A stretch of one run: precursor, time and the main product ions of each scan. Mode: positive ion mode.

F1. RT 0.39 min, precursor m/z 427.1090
97.0289 1
130.0500 2
136.0617 49
159.0276 100
177.0328 3
286.1865 1
291.0696 34
298.0503 2
333.9725 2

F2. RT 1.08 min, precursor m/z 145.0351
78.9972 1
84.9597 13
97.0076 5
98.9864 1
104.0085 4
116.9969 2
118.0651 1
120.9807 1
121.9662 4
122.0191 100
123.0229 1
135.0072 1
145.0348 3

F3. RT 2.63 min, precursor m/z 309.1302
64.9744 3
68.0089 4
84.0803 4
94.9767 4
194.8513 5
200.1607 4
265.1058 29
309.1308 100

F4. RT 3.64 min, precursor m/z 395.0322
313.7371 3
355.0471 5
366.9961 6
367.0381 100
368.0419 5
370.0231 14
384.9994 4
385.0488 96
386.0518 5
395.0341 5

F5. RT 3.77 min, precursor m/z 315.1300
80.9477 5
121.1011 6
162.8423 4
205.7992 5
212.0945 4
227.1176 100
241.0961 6
253.0982 6
253.1331 9
254.1072 6
255.1123 67
256.1180 5
269.1284 70
270.1313 5
283.1068 7
287.1383 58
297.1233 34
315.1309 17

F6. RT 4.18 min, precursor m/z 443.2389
51.9528 7
58.8956 6
157.1475 9
229.0753 76
247.0875 12
259.2572 11
269.1053 54
287.1134 8
326.1502 8
333.1730 29
351.1852 42
369.1953 100
387.2058 61
443.2347 33

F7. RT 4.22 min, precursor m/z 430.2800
55.9834 9
142.0799 13
164.1062 13
430.2749 100

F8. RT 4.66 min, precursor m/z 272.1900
84.9596 17
192.9106 21
257.2477 9
272.1907 100

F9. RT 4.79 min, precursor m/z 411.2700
107.0728 100
140.8361 91
157.8497 95

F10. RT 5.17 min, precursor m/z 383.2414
79.9371 5
90.0171 6
100.0847 6
109.1010 10
170.2085 6
272.3098 7
291.1937 12
383.2412 100

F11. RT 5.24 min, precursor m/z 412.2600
68.8907 3
85.0285 33
90.9757 3
91.9096 4
120.0072 3
152.9298 3
179.0667 3
267.8341 4
401.4197 4
412.2630 100

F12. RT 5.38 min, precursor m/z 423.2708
75.0074 59
109.1011 56
143.8806 59
195.0983 69
229.1001 65
251.1266 63
393.2589 100

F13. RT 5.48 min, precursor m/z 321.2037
55.0198 5
95.0493 6
289.1794 10
321.2038 100

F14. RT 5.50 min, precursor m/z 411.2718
132.9610 3
138.9621 3
209.7733 3
227.9439 3
337.3442 3
411.2709 100

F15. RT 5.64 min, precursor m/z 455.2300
51.9887 6
58.9757 6
160.1387 7
184.0731 14
282.2778 13
317.1788 39
335.1884 100
336.1877 10
353.1992 11
442.6543 7

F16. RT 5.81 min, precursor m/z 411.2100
64.9359 6
79.9875 7
175.0417 6
411.2156 100

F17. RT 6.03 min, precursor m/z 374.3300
81.0697 3
85.0284 7
86.0965 4
112.0740 3
152.0296 3
152.1192 3
220.0964 3
255.2314 100
256.2367 4
281.0997 4
310.3845 3
333.1512 14
371.7634 3
374.3260 19

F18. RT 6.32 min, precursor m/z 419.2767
72.0720 4
82.9320 5
95.0854 10
98.9839 7
101.0362 5
102.8727 5
149.0935 5
155.0104 36
184.0719 16
254.8191 5
342.8293 6
351.0792 6
419.2782 100

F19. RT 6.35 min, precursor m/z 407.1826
184.0742 14
223.8680 6
269.1678 6
296.7096 6
407.1833 100

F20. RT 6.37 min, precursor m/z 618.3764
60.0811 3
86.0964 22
104.1066 4
124.9997 5
146.9816 13
184.0731 100
185.0762 2
435.2708 13
559.2632 7

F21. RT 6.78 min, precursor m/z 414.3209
57.0702 8
60.0447 8
67.0546 11
71.0859 7
81.0700 13
83.0858 6
86.0967 7
95.0859 23
97.0768 7
109.1015 8
184.0738 12
245.2264 6
280.2630 12
352.0878 7
385.7566 7
414.3187 100

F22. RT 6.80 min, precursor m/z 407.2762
64.9927 2
88.9796 3
95.9787 2
104.1072 3
184.0737 14
302.1542 3
407.2768 100

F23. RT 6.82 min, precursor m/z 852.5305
71.0731 4
85.9350 3
86.0964 54
104.1067 4
125.0000 6
146.9814 12
184.0732 100
185.0763 4
186.0778 5
313.0696 3
536.9854 4
669.4603 6

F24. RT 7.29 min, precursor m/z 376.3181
84.9597 3
128.9288 1
134.9268 1
348.3706 1
376.3184 100

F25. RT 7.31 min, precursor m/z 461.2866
67.0009 2
69.0260 2
86.0964 2
206.0790 3
317.2077 13
373.2332 2
461.2868 100

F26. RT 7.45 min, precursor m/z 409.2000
53.9242 3
57.0704 4
62.9490 4
71.9637 4
81.0558 5
89.0599 6
100.0420 4
121.1299 5
169.0268 6
184.0733 8
227.8723 5
330.1011 5
333.1509 21
334.1646 5
335.1665 100
336.1710 11

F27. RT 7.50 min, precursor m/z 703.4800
60.0813 2
80.9106 2
86.0966 20
124.9999 4
132.8660 2
146.9815 2
184.0732 100
335.2180 4
517.1105 2
520.3684 3
703.4700 12

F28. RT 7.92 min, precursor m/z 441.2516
75.8769 1
184.0729 2
321.2095 61
322.2142 4
339.2205 100
340.2239 10
357.2310 7
362.2367 2
395.2455 16
441.2520 2

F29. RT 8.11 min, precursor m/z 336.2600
75.9462 11
207.1746 19
218.8690 15
270.8901 13
336.2578 100

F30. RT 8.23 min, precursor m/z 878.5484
76.8834 2
86.0964 41
86.8897 3
91.9152 4
128.0517 3
146.9814 14
184.0733 100
185.0766 14
239.9252 3
365.3528 3
413.1523 4
780.3599 4
853.3127 3

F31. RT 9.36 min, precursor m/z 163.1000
55.9348 3
58.9986 3
72.9373 28
90.9477 7
105.0336 19
107.0849 3
113.9637 98
120.0370 3
122.0711 13
123.0554 5
131.9740 44
133.9531 4
163.0978 100

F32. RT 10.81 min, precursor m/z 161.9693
54.9645 100

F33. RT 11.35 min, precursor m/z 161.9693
72.9203 81
100.0116 97
107.9506 100

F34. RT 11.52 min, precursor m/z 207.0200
85.8851 1
115.9640 100
116.9720 2
133.9745 25
142.9752 2
152.0705 1
156.9906 6
165.1131 2
165.9908 9
175.8224 1
184.0013 11

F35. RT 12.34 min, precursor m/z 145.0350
55.9348 2
62.9294 11
72.9374 1
78.9973 1
84.9597 10
90.9476 2
97.0076 6
102.9700 1
103.9553 7
104.0085 3
118.9670 3
121.9660 60
122.0191 100
126.9549 2
140.0294 3
145.0352 1

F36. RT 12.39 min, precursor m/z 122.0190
60.9868 2
62.9294 7
72.9373 8
78.9972 5
80.9451 5
90.9478 3
97.0075 17
98.9553 1
99.0033 4
103.9555 1
104.0087 3
113.9631 1
116.9659 7
117.9659 1
120.0235 1
122.0191 100

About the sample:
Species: Mus musculus
Mass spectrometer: Q Exactive
Preparation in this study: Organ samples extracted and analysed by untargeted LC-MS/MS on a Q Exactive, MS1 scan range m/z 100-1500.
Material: heart
Sex: female
Study: ABX 3D Mouse Plates 22-28
Keywords: 3DMouse
